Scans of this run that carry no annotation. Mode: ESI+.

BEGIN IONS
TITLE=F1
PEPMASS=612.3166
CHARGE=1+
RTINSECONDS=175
126.0220 4
319.1100 7
375.1724 100
431.2350 53
487.2976 11
END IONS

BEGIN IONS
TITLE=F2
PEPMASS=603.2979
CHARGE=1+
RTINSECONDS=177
269.2207 69
287.2200 54
317.0764 21
335.0666 10
361.3078 100
386.3029 7
441.3082 11
449.2393 11
465.2377 7
466.2346 29
511.1755 10
540.3384 8
545.3689 17
585.3098 58
END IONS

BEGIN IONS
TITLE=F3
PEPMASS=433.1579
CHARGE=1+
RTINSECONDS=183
215.1211 8
222.9807 8
244.9434 9
279.0806 22
320.9528 32
322.8759 5
335.2105 14
376.1789 16
377.0955 100
388.2514 3
414.3759 4
415.2672 19
416.2209 9
424.8096 6
END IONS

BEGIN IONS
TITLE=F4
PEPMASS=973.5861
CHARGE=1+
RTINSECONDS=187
319.1332 9
375.1443 47
431.2040 37
487.3155 100
488.1887 5
517.3500 5
810.4047 4
955.7018 21
END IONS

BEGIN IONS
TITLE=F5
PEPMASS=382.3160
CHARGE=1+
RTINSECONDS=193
103.0754 100
109.1008 3
119.0707 4
123.0811 3
127.0323 6
185.0979 100
186.1055 6
279.1155 12
326.1859 4
338.1892 37
364.2835 3
END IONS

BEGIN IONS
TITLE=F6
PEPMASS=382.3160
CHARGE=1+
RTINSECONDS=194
103.0396 44
175.0184 24
185.1555 3
337.1529 17
338.1866 100
350.1374 3
364.2578 17
365.2214 6
END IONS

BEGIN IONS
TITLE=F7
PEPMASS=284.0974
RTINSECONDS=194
131.0339 11
133.0858 37
134.0894 3
151.0962 4
161.0445 11
177.1120 7
189.0393 9
195.1223 4
217.0341 65
239.1488 100
266.1866 4
END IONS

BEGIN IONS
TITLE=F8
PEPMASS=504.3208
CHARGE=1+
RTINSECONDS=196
128.9535 21
133.0857 27
140.0682 15
144.9284 7
167.0327 6
169.9852 24
176.0408 22
185.9603 9
193.0044 7
261.1345 7
298.8680 6
319.1088 15
375.1723 100
431.2347 24
END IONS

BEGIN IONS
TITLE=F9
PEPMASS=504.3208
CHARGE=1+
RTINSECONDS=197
339.9880 13
422.0188 7
423.0849 4
459.2607 22
461.0545 4
472.1793 4
486.2527 10
487.2799 100
487.9937 5
END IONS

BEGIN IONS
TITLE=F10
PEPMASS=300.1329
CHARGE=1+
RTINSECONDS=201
116.0674 6
135.9774 22
176.8735 6
201.9333 19
218.0836 8
240.1017 6
240.9612 11
241.1003 8
266.0916 10
269.8216 6
298.1051 28
300.1339 100
END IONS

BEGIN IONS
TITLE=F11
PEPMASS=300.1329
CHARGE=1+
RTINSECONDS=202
136.0250 13
136.9489 43
159.1474 9
201.9658 16
218.0310 9
218.9905 100
241.0504 12
254.2249 11
258.7856 18
265.2370 11
268.1242 42
282.0641 40
283.1611 91
298.1469 12
END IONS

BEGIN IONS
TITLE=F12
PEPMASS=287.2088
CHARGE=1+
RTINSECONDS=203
155.0028 9
176.9793 78
189.1061 9
204.9208 100
206.0732 5
213.1747 3
224.9286 10
226.9417 99
228.0094 6
243.0557 10
255.0906 65
256.9167 3
269.0047 17
270.1562 22
END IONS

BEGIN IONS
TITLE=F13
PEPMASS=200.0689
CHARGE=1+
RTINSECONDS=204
98.9612 10
98.9757 7
113.9851 5
114.9865 7
116.9720 20
117.9751 11
131.9952 8
132.9988 6
140.9946 21
157.9746 71
158.9786 100
175.9852 16
176.9888 27
200.0694 38
END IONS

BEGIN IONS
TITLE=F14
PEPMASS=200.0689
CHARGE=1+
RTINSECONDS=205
139.8856 11
140.9242 100
157.9299 17
158.9388 65
182.0935 11
END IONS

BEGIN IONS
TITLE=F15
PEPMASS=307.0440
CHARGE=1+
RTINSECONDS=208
151.1098 3
175.0015 100
186.9002 4
207.0435 6
209.0404 15
230.8981 6
247.0008 4
247.9003 4
252.8261 3
265.9119 7
289.9128 25
292.8552 4
307.0437 82
END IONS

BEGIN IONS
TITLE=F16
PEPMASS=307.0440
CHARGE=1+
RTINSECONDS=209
104.0862 3
149.0117 12
163.1528 3
174.9998 100
175.8174 5
191.1776 5
231.2117 5
236.0300 5
247.1524 40
249.1335 5
264.0697 3
265.9539 11
END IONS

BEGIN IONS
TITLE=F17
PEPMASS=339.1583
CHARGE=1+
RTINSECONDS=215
104.0246 11
197.1914 12
267.2338 10
280.0333 8
283.2040 16
293.0363 9
294.0820 13
294.8875 43
297.0421 9
303.2847 11
307.2909 21
321.3498 100
322.3615 8
322.9781 10
END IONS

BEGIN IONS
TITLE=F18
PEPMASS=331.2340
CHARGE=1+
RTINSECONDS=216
185.1299 100
187.1133 9
199.1077 20
256.1663 12
END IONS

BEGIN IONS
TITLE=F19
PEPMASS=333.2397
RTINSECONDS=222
185.0987 76
186.0865 100
187.1242 73
188.1336 8
189.1320 6
199.1270 10
200.1286 14
201.1141 12
256.2104 6
257.1780 17
258.1841 16
END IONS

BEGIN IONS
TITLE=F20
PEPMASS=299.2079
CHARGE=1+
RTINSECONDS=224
155.0497 12
184.1456 4
198.1286 100
198.8217 7
210.1969 3
256.1787 12
267.2070 10
281.1746 7
END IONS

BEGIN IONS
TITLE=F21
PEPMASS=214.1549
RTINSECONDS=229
72.0767 22
139.0828 65
141.0146 8
143.0599 63
145.1439 7
154.1152 9
158.0225 78
171.0532 100
179.2291 11
182.0834 37
185.1032 22
196.0690 85
197.0263 65
206.0566 8
END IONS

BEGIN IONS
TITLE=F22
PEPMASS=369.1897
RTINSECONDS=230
116.0705 2
134.8854 1
149.0433 1
154.0865 1
185.1283 9
187.1436 8
199.1440 6
201.1592 3
223.1428 4
237.1606 2
327.0781 29
337.2228 3
351.2400 2
369.1883 100
END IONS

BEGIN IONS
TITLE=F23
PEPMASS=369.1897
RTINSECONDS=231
185.1382 35
187.2049 8
199.1350 12
223.0630 10
227.1640 6
281.0977 8
310.2543 13
325.3044 12
327.1305 45
337.2276 100
338.3936 8
342.4152 10
351.2306 97
352.3490 15
END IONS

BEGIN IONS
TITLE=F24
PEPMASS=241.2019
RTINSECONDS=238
184.0999 100
198.0935 32
205.2124 3
223.1154 22
224.0467 3
END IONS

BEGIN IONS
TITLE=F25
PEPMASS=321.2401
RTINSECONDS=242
116.0707 17
117.0738 10
118.0747 5
187.1439 88
188.1476 87
189.1495 100
195.0417 5
321.2399 86
END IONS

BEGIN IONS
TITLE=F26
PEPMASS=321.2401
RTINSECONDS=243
187.1095 60
188.1084 80
189.0947 100
289.1628 12
303.2054 10
END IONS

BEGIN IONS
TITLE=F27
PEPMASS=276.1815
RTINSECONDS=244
128.0277 31
129.0600 17
130.0428 23
147.0723 13
148.1215 7
149.1465 12
173.0605 70
174.0478 68
175.0807 100
187.0784 10
201.1462 7
233.1555 6
244.1279 39
258.2232 9
END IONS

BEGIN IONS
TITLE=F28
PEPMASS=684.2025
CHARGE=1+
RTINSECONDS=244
147.0651 7
149.0448 51
167.0555 8
221.0841 47
225.0429 47
239.0946 21
281.0511 17
285.0095 40
299.0623 19
341.0176 68
355.0702 30
359.0284 100
400.9845 14
418.9929 9
END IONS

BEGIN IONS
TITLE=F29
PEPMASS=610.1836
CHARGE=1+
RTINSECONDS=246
149.0449 19
221.0839 29
222.0847 15
239.0953 11
281.0514 15
282.0517 12
285.0093 30
286.0101 18
299.0615 15
300.0630 15
355.0696 66
356.0705 100
401.9845 12
416.0354 11
END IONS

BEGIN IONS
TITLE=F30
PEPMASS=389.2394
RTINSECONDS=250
185.0140 6
199.0573 19
243.0696 12
274.1655 3
288.1207 100
314.1348 7
357.1650 10
END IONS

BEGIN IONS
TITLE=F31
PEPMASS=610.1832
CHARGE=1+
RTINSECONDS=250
149.0448 16
167.0552 3
221.0840 31
239.0945 15
266.9991 4
281.0512 15
285.0095 27
299.0617 19
344.9758 6
355.0695 100
400.9843 13
415.0363 8
418.9944 6
END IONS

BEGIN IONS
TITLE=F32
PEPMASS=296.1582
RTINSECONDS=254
154.1170 10
181.1729 8
195.0852 79
204.1261 7
208.0337 11
218.2016 8
250.2878 10
251.1797 61
260.1602 13
261.1624 10
264.1580 43
268.2377 12
278.2436 100
279.1727 74
END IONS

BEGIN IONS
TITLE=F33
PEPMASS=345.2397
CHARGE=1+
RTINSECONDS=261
116.0707 100
117.0740 57
118.0748 27
130.0863 5
185.1280 7
199.1444 6
200.1469 5
201.1602 31
202.1630 43
203.1654 44
345.2420 16
END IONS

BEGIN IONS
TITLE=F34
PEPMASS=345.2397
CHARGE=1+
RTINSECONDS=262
185.0630 6
199.1054 12
200.0797 11
201.1053 82
202.0901 92
203.1237 100
270.2169 4
327.1726 6
END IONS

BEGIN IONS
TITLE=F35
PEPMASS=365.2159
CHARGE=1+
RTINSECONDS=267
124.1032 9
174.1533 86
247.2241 14
249.1526 8
252.2178 19
253.2705 12
290.7223 12
320.2824 37
322.9575 8
323.9464 10
329.1719 11
333.2284 59
334.1883 10
347.3265 100
END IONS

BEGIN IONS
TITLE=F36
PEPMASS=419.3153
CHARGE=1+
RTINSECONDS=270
85.1116 12
127.0214 72
149.0032 13
275.0661 100
293.1358 41
309.0128 8
319.0785 4
365.1255 6
374.3960 6
377.1582 6
383.2700 6
387.2441 32
401.2357 22
402.3695 5
END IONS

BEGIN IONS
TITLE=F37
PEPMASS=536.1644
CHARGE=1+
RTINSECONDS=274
147.0656 5
149.0449 55
167.0555 12
221.0841 12
223.0634 10
225.0429 4
239.0949 5
281.0513 82
299.0620 100
326.9657 6
341.0181 11
344.9765 24
359.0287 17
415.0370 46
END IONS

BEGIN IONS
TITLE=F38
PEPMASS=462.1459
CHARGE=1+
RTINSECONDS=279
385.1784 3
399.2472 9
417.2108 12
430.2757 6
444.3137 17
445.1099 100
END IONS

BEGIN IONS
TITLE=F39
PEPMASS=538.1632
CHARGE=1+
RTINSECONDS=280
280.9969 9
281.9870 4
283.0699 13
505.0986 44
506.3135 4
520.4456 13
521.1573 100
END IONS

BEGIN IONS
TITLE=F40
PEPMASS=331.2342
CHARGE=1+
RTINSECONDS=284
185.1209 100
187.1122 9
199.1317 20
256.2169 12
END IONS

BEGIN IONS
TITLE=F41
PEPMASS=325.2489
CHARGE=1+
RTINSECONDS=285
247.2577 3
255.1184 9
262.2314 4
272.1437 24
273.1259 18
290.1588 100
291.2101 13
307.1870 34
308.1487 68
308.7714 4
END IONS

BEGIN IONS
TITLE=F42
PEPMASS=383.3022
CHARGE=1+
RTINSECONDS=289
103.1074 13
199.1878 4
268.1974 4
271.1602 5
302.2277 4
320.2186 8
325.2613 100
338.2136 14
339.1551 4
347.4236 4
348.3021 5
351.2432 16
365.3142 26
366.2175 11
END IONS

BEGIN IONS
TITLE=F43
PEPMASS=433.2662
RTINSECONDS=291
98.9842 45
116.0705 4
130.0862 28
197.1280 13
199.1438 100
208.9528 11
210.9495 13
312.1914 4
314.2083 4
326.2072 28
332.2175 6
401.1360 5
401.2394 32
433.2635 3
END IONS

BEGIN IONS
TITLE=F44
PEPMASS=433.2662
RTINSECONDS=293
199.1084 100
275.2580 4
289.2148 4
320.9314 13
322.9173 12
401.2551 62
415.2716 5
END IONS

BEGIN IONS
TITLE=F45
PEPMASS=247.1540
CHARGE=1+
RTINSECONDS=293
107.9167 3
109.1017 4
128.8388 4
157.0271 20
159.0065 8
159.0410 4
171.0176 9
185.0221 5
201.0164 35
203.0323 100
204.0361 6
206.0766 4
END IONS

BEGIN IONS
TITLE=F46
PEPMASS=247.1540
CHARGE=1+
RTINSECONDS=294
87.0714 3
155.1217 5
187.0201 6
188.2032 3
191.1721 6
201.1951 9
203.0271 100
204.0089 27
205.1108 7
211.0810 9
215.0633 11
219.1649 5
229.2890 24
230.1720 8
END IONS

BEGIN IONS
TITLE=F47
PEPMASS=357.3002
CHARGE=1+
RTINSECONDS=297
113.0982 16
114.9575 41
132.9877 18
155.1162 15
199.0574 10
215.0985 18
227.1263 25
245.0804 100
299.1077 14
312.0359 21
315.8994 15
325.1426 18
339.2194 19
340.2542 19
END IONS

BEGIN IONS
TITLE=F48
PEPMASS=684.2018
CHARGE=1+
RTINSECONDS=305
149.0448 55
167.0549 11
221.0843 43
225.0426 40
239.0952 16
281.0511 18
285.0095 37
299.0615 18
324.9855 11
341.0178 68
355.0693 36
359.0284 100
400.9843 15
418.9947 9
END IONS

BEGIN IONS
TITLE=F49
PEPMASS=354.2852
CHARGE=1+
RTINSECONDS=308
103.0653 100
175.0674 63
267.0491 4
309.2155 16
319.2812 3
336.3748 20
337.2685 35
END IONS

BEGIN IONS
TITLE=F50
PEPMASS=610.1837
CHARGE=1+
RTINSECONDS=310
149.0448 17
167.0552 3
221.0842 27
239.0947 13
266.9988 5
281.0512 14
285.0097 28
299.0619 17
344.9772 4
355.0698 100
400.9846 12
415.0368 9
418.9943 6
425.3252 4
END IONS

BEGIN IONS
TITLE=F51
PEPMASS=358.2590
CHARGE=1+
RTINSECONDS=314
85.1057 28
137.0460 36
155.1241 43
156.0929 58
187.1171 24
227.1420 23
282.2433 29
296.1598 39
299.3207 22
300.2035 81
314.1931 100
327.2194 31
341.0915 97
342.0787 24
END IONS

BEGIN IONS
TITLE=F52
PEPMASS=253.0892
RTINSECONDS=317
141.0414 4
151.0559 5
169.0441 6
171.1293 4
177.0702 4
193.0801 13
195.0041 17
197.0734 14
207.1620 7
210.9792 10
212.0231 5
217.2296 16
221.0403 5
235.1228 100
END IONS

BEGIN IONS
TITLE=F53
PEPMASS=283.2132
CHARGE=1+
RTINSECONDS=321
199.0709 100
213.2437 3
223.1484 5
225.0422 5
241.0909 5
241.8457 4
247.1674 13
255.1104 4
265.1405 79
266.1090 12
END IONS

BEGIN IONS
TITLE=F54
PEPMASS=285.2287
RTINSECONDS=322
143.0736 12
185.0357 100
225.1375 3
228.1658 10
243.2686 5
267.1780 9
END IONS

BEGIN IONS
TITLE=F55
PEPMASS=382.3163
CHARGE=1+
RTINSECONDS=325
103.0181 100
175.0482 46
185.1290 11
203.1901 8
250.0237 8
295.1750 10
319.1092 24
324.1641 8
337.1288 58
346.2371 14
347.3001 19
350.3633 10
364.1935 65
365.2017 21
END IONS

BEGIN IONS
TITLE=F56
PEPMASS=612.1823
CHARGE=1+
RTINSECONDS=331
149.0449 25
221.0839 34
223.0806 14
281.0508 13
283.0474 14
285.0096 29
287.0066 17
299.0619 14
301.0597 14
355.0696 55
356.0710 35
357.0676 100
402.9826 15
417.0345 12
END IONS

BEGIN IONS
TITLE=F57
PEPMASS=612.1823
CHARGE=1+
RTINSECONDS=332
221.0731 7
281.1069 7
283.0965 4
355.0220 54
356.0104 35
357.0042 100
373.1323 11
549.1463 4
579.1389 10
580.3713 6
594.3654 8
595.2897 5
END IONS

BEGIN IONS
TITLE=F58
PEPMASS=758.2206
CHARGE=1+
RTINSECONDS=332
149.0447 99
167.0557 25
184.0732 40
221.0837 48
225.0429 47
239.0945 22
281.0510 96
285.0093 31
299.0614 100
341.0176 50
344.9755 41
355.0687 26
359.0280 76
415.0386 24
END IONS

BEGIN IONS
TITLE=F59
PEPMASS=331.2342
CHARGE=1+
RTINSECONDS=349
185.0775 100
187.1027 9
199.1018 20
252.9486 9
255.0207 5
256.1515 12
271.2625 5
313.1622 4
END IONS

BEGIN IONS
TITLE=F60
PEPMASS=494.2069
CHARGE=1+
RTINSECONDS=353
113.1288 9
123.0034 6
185.0983 8
267.1572 6
363.2230 8
409.8767 6
413.2722 6
431.2352 22
449.2833 100
450.3935 9
451.3017 5
462.3199 18
476.4380 57
477.6925 8
END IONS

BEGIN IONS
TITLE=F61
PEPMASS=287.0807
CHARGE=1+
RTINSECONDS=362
177.0191 100
178.0144 6
185.0897 5
187.0743 5
205.1153 6
217.1603 8
227.2296 7
241.1644 8
245.9420 5
251.2418 5
255.0602 7
259.2785 7
269.1956 33
270.2802 12
END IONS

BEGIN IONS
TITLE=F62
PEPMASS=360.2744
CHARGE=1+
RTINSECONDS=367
85.0839 37
144.9639 38
145.9575 19
182.1664 11
283.2410 17
284.2374 43
298.1447 14
301.2296 37
302.1787 100
316.1347 31
320.0093 15
329.2541 27
343.2857 57
344.1681 13
END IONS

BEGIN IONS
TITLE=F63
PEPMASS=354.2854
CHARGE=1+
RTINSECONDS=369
103.0362 100
175.0407 71
291.1982 3
309.0721 7
336.1763 12
337.1830 38
END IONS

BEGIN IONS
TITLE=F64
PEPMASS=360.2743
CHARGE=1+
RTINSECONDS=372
85.0230 36
144.1084 3
144.9289 49
163.0901 11
181.0919 20
199.1219 17
283.1135 55
297.1819 7
301.1527 100
302.2359 4
315.0906 15
328.1699 3
342.1602 6
343.1446 4
END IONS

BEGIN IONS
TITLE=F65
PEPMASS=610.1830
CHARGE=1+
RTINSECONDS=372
149.0446 17
167.0554 4
221.0839 29
239.0945 12
266.9981 5
281.0508 16
285.0093 31
299.0616 18
344.9758 5
355.0694 100
400.9838 11
415.0361 9
418.9950 7
425.3269 5
END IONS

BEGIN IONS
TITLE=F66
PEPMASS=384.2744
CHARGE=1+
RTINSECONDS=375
85.1174 33
103.0516 54
144.9834 21
163.1378 100
175.0719 32
181.1052 29
187.1552 28
205.2061 27
307.2332 23
321.1132 22
325.1909 45
337.2305 49
339.2327 84
366.2317 29
END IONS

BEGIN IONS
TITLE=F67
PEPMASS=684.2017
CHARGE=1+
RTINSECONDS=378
149.0449 30
167.0559 7
221.0841 38
225.0424 25
239.0950 17
281.0512 11
285.0087 18
299.0624 14
341.0178 67
355.0696 63
359.0284 100
400.9847 10
418.9919 7
429.0877 36
END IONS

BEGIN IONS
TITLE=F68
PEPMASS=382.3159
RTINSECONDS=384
103.0266 100
119.0423 5
123.1575 4
175.0329 72
224.0534 4
277.2598 4
319.2062 4
323.1671 9
336.3724 4
337.2217 48
347.2786 6
350.2152 7
364.2661 51
365.3473 21
END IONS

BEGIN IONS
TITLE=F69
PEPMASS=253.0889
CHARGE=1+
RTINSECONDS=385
111.1479 4
137.0600 5
151.0919 5
174.9310 5
193.1073 10
195.0526 27
197.1381 14
207.1650 10
211.1025 31
217.2675 18
221.2676 5
225.1404 8
235.1841 100
235.7977 4
END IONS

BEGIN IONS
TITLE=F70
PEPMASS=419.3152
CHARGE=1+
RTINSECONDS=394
111.0473 4
127.0617 65
149.0031 18
275.0412 100
293.1851 39
338.3744 4
355.9881 7
359.2097 4
374.2926 16
376.8972 6
382.9635 5
387.2449 9
401.3562 17
402.3191 12
END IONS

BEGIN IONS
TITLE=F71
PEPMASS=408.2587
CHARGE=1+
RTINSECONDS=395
99.0609 11
112.9892 13
123.1149 13
276.3295 12
278.1784 20
281.2154 14
329.1586 12
334.2791 13
345.0864 46
353.0551 14
363.1925 100
376.3996 35
390.3453 87
391.2561 14
END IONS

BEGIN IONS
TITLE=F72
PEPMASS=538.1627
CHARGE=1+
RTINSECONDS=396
149.0449 99
151.0420 21
167.0555 22
281.0511 77
282.0513 34
283.0483 84
299.0615 78
300.0620 44
301.0590 100
343.0167 15
346.9738 28
361.0259 24
416.0369 12
417.0350 84
END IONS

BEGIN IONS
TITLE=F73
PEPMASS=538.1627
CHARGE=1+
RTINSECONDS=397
281.0574 7
281.9743 4
283.0675 13
505.1767 43
520.4104 12
521.1632 100
END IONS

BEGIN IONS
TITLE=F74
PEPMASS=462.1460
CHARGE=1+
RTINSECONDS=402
399.2778 7
402.1111 3
417.1403 10
444.1688 20
445.0787 100
END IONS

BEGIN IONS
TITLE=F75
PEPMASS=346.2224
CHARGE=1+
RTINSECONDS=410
113.0344 78
183.2057 3
283.2681 9
286.3161 4
301.1433 100
301.8105 5
314.2024 4
328.1414 13
329.2782 7
END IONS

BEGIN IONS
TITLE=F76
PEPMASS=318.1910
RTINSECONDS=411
113.0375 22
255.2331 5
273.2744 5
300.2420 11
301.1722 100
END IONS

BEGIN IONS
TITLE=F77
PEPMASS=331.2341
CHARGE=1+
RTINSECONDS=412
185.0620 100
187.0998 7
199.0803 23
252.9295 23
254.9721 13
256.2100 13
271.1632 8
286.2094 3
313.2803 9
314.2733 4
END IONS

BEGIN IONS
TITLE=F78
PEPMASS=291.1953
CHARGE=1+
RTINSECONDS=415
109.1310 10
127.1005 5
151.0938 18
159.0957 4
191.1690 4
213.1766 7
231.0354 8
245.2968 3
249.1535 4
250.1429 4
255.1775 13
259.1562 4
273.1967 100
274.1260 9
END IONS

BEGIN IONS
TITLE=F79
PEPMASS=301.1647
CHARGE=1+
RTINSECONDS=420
184.9743 7
191.1145 16
199.1538 14
217.1446 16
240.2262 100
241.1391 16
244.8372 8
255.2576 20
256.9995 15
260.0545 16
265.2505 10
269.1760 20
283.1541 77
284.1810 19
END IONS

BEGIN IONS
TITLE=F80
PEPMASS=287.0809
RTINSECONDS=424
176.9698 100
185.1660 18
187.0672 12
205.0678 10
209.0113 4
227.0028 10
230.9803 11
241.2982 5
242.1471 8
245.1846 7
251.2035 6
255.0904 13
269.0993 42
270.2012 21
END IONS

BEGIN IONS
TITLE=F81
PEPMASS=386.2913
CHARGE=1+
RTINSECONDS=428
85.0023 14
95.1127 8
109.1458 14
144.9906 13
165.1480 21
183.1204 50
189.0956 8
323.2344 17
327.2834 30
328.2827 5
341.2215 45
368.2191 10
369.2908 8
386.2939 100
END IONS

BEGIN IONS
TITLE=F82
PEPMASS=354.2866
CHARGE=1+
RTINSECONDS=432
103.0526 100
175.0656 75
285.3151 6
309.2596 7
336.2412 11
337.2473 36
END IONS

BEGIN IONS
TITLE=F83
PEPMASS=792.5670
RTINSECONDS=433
605.6919 11
606.6241 14
607.6097 100
651.6354 6
774.3973 5
END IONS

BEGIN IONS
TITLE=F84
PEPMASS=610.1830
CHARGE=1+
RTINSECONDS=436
149.0448 19
167.0555 5
221.0842 29
239.0947 14
266.9985 8
281.0511 19
285.0095 37
299.0618 21
344.9766 5
355.0697 100
400.9844 13
415.0367 8
418.9948 7
425.3258 3
END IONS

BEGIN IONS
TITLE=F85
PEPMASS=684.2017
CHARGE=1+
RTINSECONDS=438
149.0449 29
221.0843 38
223.0638 7
225.0430 29
239.0953 16
281.0514 13
285.0097 20
299.0618 14
341.0179 70
355.0699 65
359.0287 100
400.9841 12
429.0893 35
475.0074 6
END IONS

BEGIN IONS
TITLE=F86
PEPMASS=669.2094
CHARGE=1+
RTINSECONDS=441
381.2476 13
467.4334 11
483.4713 30
484.5006 100
570.3220 17
571.6532 27
588.5261 15
605.7597 19
606.9462 29
609.1887 31
610.8558 32
650.8868 61
651.5405 40
652.9736 17
END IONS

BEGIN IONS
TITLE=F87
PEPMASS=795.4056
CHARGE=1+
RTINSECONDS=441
110.0964 4
116.0707 16
185.1281 100
187.1438 36
199.1429 11
256.2006 5
331.2335 51
END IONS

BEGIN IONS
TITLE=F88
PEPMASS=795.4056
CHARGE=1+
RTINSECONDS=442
185.0801 26
187.0912 7
199.0339 7
331.2094 100
463.2280 5
578.6228 9
610.5643 26
614.6914 6
654.7159 7
663.4071 7
724.5156 5
763.2820 8
777.4373 30
787.3828 5
END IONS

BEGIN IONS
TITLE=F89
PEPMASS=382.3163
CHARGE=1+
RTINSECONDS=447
103.0189 100
175.0623 44
301.1229 3
319.2267 6
322.1883 5
323.3033 5
325.2852 3
337.2282 28
347.3417 7
364.3412 47
365.3161 21
END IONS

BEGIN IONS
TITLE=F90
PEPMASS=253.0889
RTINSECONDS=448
99.0790 5
125.0987 7
141.1176 6
177.0701 5
179.1596 8
193.1775 12
195.0507 23
197.1324 12
207.1416 9
211.0433 49
217.1788 24
221.2772 6
235.1636 100
235.7658 7
END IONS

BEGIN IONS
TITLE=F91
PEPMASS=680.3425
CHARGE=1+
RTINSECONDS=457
185.0996 4
187.0329 17
216.0921 33
217.1281 3
495.4839 4
548.2527 100
549.2399 16
648.4179 8
662.3758 16
END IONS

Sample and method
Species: Mus musculus
Instrument: LTQ Orbitrap Velos Pro
Time: 4 days
Method: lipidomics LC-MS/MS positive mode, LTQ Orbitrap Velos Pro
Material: lung
Data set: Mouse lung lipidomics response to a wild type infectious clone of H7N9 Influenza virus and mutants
